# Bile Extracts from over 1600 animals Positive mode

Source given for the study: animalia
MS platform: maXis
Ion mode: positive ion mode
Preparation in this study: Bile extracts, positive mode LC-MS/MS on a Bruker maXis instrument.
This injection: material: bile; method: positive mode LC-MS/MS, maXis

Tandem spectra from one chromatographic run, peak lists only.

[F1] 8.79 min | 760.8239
strong (>30%): 184.072 216.922 226.948
medium (5-30%): 158.965 185.072 200.950 218.915 349.221 352.901 354.890 420.882 421.926 560.237
weak (<5%): 179.115 184.029 203.084 227.951 294.907 298.283 310.242 430.899 521.068 556.807 628.259 758.566

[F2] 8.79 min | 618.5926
strong (>30%): 540.012 618.597
medium (5-30%): 126.002 135.003 200.950 204.978 209.115 216.917 217.902 218.926 226.950 227.998 248.985 254.278 274.883 287.954 331.951 351.961 352.808 353.945 382.138 393.962 399.239 411.964 413.977 415.937 415.971 455.981 458.000 475.964 477.995 557.936 558.019 560.258 616.537

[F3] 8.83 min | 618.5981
strong (>30%): 331.954 415.964 455.990 475.994 477.994 540.011 618.598
medium (5-30%): 145.894 158.967 208.953 216.914 226.948 227.898 241.081 245.923 287.954 289.939 291.897 291.925 292.931 300.815 333.940 343.202 373.965 393.964 413.974 415.853 477.937 537.989 539.932 540.996 558.008 560.259 602.023

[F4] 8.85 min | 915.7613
strong (>30%): 226.955 469.365 470.374
medium (5-30%): 158.964 174.952 184.895 200.951 211.091 216.917 218.901 226.915 234.906 270.959 281.193 300.902 310.928 336.901 336.924 352.890 355.746 368.888 378.912 410.875 420.883 438.867 441.865 446.845 446.879 469.270 470.214 470.332 521.144 701.811 913.627

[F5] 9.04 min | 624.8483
strong (>30%): 622.030
medium (5-30%): 158.962 216.920 226.950 455.983 477.985 540.008 621.898 623.034
weak (<5%): 218.920 393.963 413.986 457.979 475.977 541.014 558.019

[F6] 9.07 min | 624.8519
strong (>30%): 622.031
medium (5-30%): 158.965 216.926 226.953 477.986 540.006 623.033
weak (<5%): 200.944 415.972 455.988 540.992 558.015

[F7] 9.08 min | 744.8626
strong (>30%): 200.953
medium (5-30%): 158.962 216.922 218.920 226.954 270.977 336.923 404.906
weak (<5%): 134.031 135.005 184.076 190.888 252.227 257.090 268.936 315.020 317.220 362.952 394.419 405.313 505.353 506.262 544.261 675.462

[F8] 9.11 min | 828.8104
strong (>30%): 216.925 226.950
medium (5-30%): 158.964 184.079 200.954 206.897 218.924 234.908 235.064 284.911 294.934 336.915 352.896 353.902 354.897 354.930 355.084 362.919 378.916 420.892 421.239 430.918 488.796 560.245 691.563
weak (<5%): 136.126 151.001 206.840 228.936 252.876 303.065 310.930 336.275 422.878

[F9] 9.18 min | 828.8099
strong (>30%): 216.922 226.951
medium (5-30%): 158.929 158.970 200.931 200.954 218.915 244.968 294.936 298.004 336.930 352.868 352.910 354.884 362.920 420.863 420.891 421.893 422.879 430.896 472.885
weak (<5%): 270.990 288.832 295.958 299.064 310.915 352.992 353.907 406.191 420.822 489.790 626.831

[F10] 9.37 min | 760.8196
strong (>30%): 158.963 216.924 226.950
medium (5-30%): 184.068 200.952 216.868 218.926 228.963 244.973 284.904 352.843 352.896 354.893 420.882 422.869 430.903
weak (<5%): 161.016 198.086 286.973 294.934 362.920 420.796 560.508 563.247 690.604

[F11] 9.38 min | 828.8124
strong (>30%): 216.925 226.949
medium (5-30%): 158.969 200.957 218.910 226.881 270.977 284.914 298.019 336.914 336.945 352.824 352.892 362.922 420.854 420.894 422.889 430.851 488.870 560.492 635.385
weak (<5%): 98.921 224.907 276.874 282.892 294.900 296.867 373.222 374.893 404.913 422.844 472.907 503.342 535.290 625.763 826.490

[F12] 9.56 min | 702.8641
strong (>30%): 226.949
medium (5-30%): 158.963 200.952 226.905 294.938 362.918
weak (<5%): 135.003 176.070 206.136 218.925 227.953 243.946 260.905 270.982 430.906

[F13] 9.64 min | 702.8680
strong (>30%): 226.951
medium (5-30%): 158.966 294.941 362.926
weak (<5%): 200.952 206.153 216.923 645.375

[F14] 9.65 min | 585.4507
strong (>30%): 585.448
medium (5-30%): 158.965 176.069 184.891 200.952 226.954 243.949 294.930 331.229 529.380
weak (<5%): 135.004 216.902 244.984 252.875 253.867 320.847 382.995 384.663 511.311 530.348 530.393

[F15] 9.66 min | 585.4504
strong (>30%): 585.446
medium (5-30%): 135.011 158.965 176.069 200.953 216.924 226.948 243.941 244.982 331.214 356.123 421.216 511.382 512.381 529.340 529.375 530.379
weak (<5%): 135.998 190.914 322.158 583.478

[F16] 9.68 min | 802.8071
strong (>30%): 200.951 226.951
medium (5-30%): 107.968 134.016 135.004 135.020 158.965 184.080 200.869 208.890 216.923 227.949 232.910 234.145 260.918 268.971 270.966 294.943 309.022 324.902 326.892 336.925 362.911 394.871 410.847 462.895 691.587 800.600
weak (<5%): 189.045 312.976 362.877

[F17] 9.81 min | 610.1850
strong (>30%): 200.954 239.095 299.067 355.067
medium (5-30%): 134.021 135.001 158.962 167.050 168.058 201.955 216.921 226.946 241.098 270.976 281.052 283.043 283.262 285.010 286.004 286.997 300.011 300.057 301.058 303.015 331.218 336.930 344.972 356.070 357.031 357.090 373.075 401.982 415.022 415.052 418.999 544.260

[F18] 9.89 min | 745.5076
strong (>30%): 200.952
medium (5-30%): 135.002 158.967 200.913 226.924 226.955 227.945 268.930 270.956 270.980 325.208 327.233 336.926 362.893 404.908 406.953 615.485 685.447 686.452
weak (<5%): 190.892 216.887 218.915 256.199 304.941 417.833 616.454

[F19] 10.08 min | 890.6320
strong (>30%): 822.640 823.637
medium (5-30%): 158.964 216.918 226.950 352.881 362.931 553.452 822.449 822.563 823.550 824.584 824.632
weak (<5%): 218.917 243.946 270.975 284.908 422.877 430.909 488.875 548.804 823.476 824.517 844.603 845.632

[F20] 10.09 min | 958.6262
strong (>30%): 226.953 822.634 823.637
medium (5-30%): 95.088 158.967 200.952 216.929 218.922 270.967 326.897 342.853 352.874 352.906 412.840 430.913 437.177 437.865 478.852 498.894 530.861 546.841 556.820 616.816 822.392 822.508 823.456 823.583 824.528 824.603 824.654

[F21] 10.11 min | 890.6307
strong (>30%): 822.643
medium (5-30%): 158.965 226.950 553.457 822.492 822.544 823.550 823.650 824.640
weak (<5%): 218.912 352.898 420.892 430.912 554.453 825.504

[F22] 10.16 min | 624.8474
strong (>30%): 216.922 226.951 622.029
medium (5-30%): 158.963 200.954 218.921 294.920 339.223 393.944 475.996 477.961 540.001 558.020 623.027
weak (<5%): 149.008 184.983 227.952 270.964 286.036 286.942 330.954 340.353 413.973 478.996

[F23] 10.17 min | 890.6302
strong (>30%): 822.639 823.635
medium (5-30%): 135.006 158.955 200.950 216.923 226.948 413.057 553.450 554.469 822.431 822.493 823.514 824.635 824.687
weak (<5%): 176.072 294.942 342.852 352.873 362.922 396.887 410.871 478.942 551.818 554.419 822.179 823.402 824.470 824.513 825.640 845.630

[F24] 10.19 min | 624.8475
strong (>30%): 216.919 226.951 622.027
medium (5-30%): 158.964 200.954 216.883 218.919 292.941 294.936 336.964 353.966 455.987 475.999 477.975 540.003 558.023 623.004 623.031
weak (<5%): 162.048 219.090 227.964 284.934 290.918 332.999 352.916 393.959 415.969 560.225 602.080

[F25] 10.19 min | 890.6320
strong (>30%): 226.949 822.644 823.655
medium (5-30%): 135.003 158.964 184.882 200.957 210.879 216.922 218.925 226.865 270.960 309.993 352.894 354.898 362.913 410.849 420.881 422.870 430.910 474.372 540.833 553.415 553.459 554.433 554.470 821.532 822.442 822.513 824.605 824.669 825.647 844.645

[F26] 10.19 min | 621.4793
strong (>30%): 158.961 216.924 226.948 339.228 477.981 540.003 558.019 618.590 619.605
medium (5-30%): 135.115 161.094 217.073 280.995 290.908 294.950 329.955 334.914 339.165 340.203 347.297 351.952 362.904 393.959 402.313 413.980 434.980 455.986 475.975 494.010 539.942 541.017 558.058 559.002 618.479 618.539 619.559

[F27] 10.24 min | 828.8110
strong (>30%): 216.921 226.951 352.896
medium (5-30%): 158.937 158.966 184.067 200.950 218.925 226.891 294.932 336.915 354.888 354.973 362.892 362.945 420.878 430.914 488.868 693.562 824.643 825.659
weak (<5%): 133.980 195.106 213.952 252.277 284.890 556.912 782.687 825.625

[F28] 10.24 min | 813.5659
strong (>30%): 200.951 226.947 534.261 535.266 536.271 813.564
medium (5-30%): 135.003 216.928 218.916 264.271 268.940 269.993 270.975 336.870 336.915 362.922 404.876 404.917 534.192 535.190 537.289 540.888 686.405 809.549

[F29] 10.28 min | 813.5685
strong (>30%): 534.260 535.268 813.575
medium (5-30%): 135.007 158.962 200.954 226.922 226.947 270.981 404.918 489.268 535.168 536.233 536.273 537.279
weak (<5%): 158.938 201.921 216.920 218.911 268.947 294.939 336.911 404.876 462.209 464.947 474.874 487.196 810.594

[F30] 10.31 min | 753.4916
strong (>30%): 617.512 618.510
medium (5-30%): 158.964 200.954 216.926 226.955 617.406 618.395 619.521
weak (<5%): 133.981 218.917 344.858 352.900 618.602 619.452

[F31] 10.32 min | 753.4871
strong (>30%): 617.507 618.511
medium (5-30%): 200.956 216.889 216.926 226.951 619.439 619.517
weak (<5%): 158.966 176.069 210.877 406.964 437.182 550.802 615.452 617.391 620.524 751.843

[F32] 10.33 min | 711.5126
strong (>30%): 643.531 644.533
medium (5-30%): 200.953 226.950 327.216 645.494 645.536
weak (<5%): 135.005 300.983 301.140 373.157 373.235 494.275 641.971 644.363

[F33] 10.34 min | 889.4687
strong (>30%): 226.949
medium (5-30%): 158.964 227.955 294.942 822.642
weak (<5%): 216.925 228.955 270.978 410.856 488.873 617.499 822.442 823.644 824.628

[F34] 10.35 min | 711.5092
strong (>30%): 643.528 644.522
medium (5-30%): 200.943 216.918 644.438 645.542
weak (<5%): 158.959 327.225 336.920 643.235 643.350 645.458

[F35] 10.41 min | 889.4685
strong (>30%): 226.949
medium (5-30%): 158.965 216.920 294.925 822.485 822.653 823.636
weak (<5%): 227.961 342.855 410.848 420.872 617.505 824.419 824.526

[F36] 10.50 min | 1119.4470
strong (>30%): 226.952
medium (5-30%): 227.957 294.938 362.891 362.929 430.914 643.526
weak (<5%): 158.957 228.951 270.942 270.988 294.905 397.145 421.235 430.855 444.845 498.915

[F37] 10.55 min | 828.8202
strong (>30%): 216.924 226.951
medium (5-30%): 135.003 200.947 218.906 284.915 294.939 336.921 352.889 362.918 420.875 488.879
weak (<5%): 162.051 244.977 352.813 354.894 368.089 420.816 430.912 431.889 433.898 452.315 488.841 643.520 784.564 824.642

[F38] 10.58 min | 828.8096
strong (>30%): 216.922 226.953 352.897
medium (5-30%): 135.003 158.928 158.960 200.952 218.058 218.878 218.921 227.945 270.959 284.904 285.910 353.903 354.898 355.984 362.845 362.928 404.920 420.887 422.879 430.907 460.933 472.898
weak (<5%): 239.075 336.903 602.417 817.808

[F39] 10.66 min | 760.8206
strong (>30%): 216.925 226.949
medium (5-30%): 156.965 158.932 158.965 184.071 188.040 200.952 206.148 218.916 270.968 280.285 284.901 294.945 336.952 352.895 354.886 362.919 420.873 420.906 421.230 422.883 422.964 430.829 430.919 560.200

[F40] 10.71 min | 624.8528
strong (>30%): 216.922 226.950 622.030
medium (5-30%): 135.003 158.962 200.945 217.925 218.880 226.914 282.977 284.894 287.941 341.253 351.953 394.938 415.972 477.958 478.006 540.015 558.023 621.897 621.935 623.034
weak (<5%): 156.987 186.994 216.978 270.251 270.983 290.911 311.953 331.959 339.232 395.850 421.236 476.007 539.912
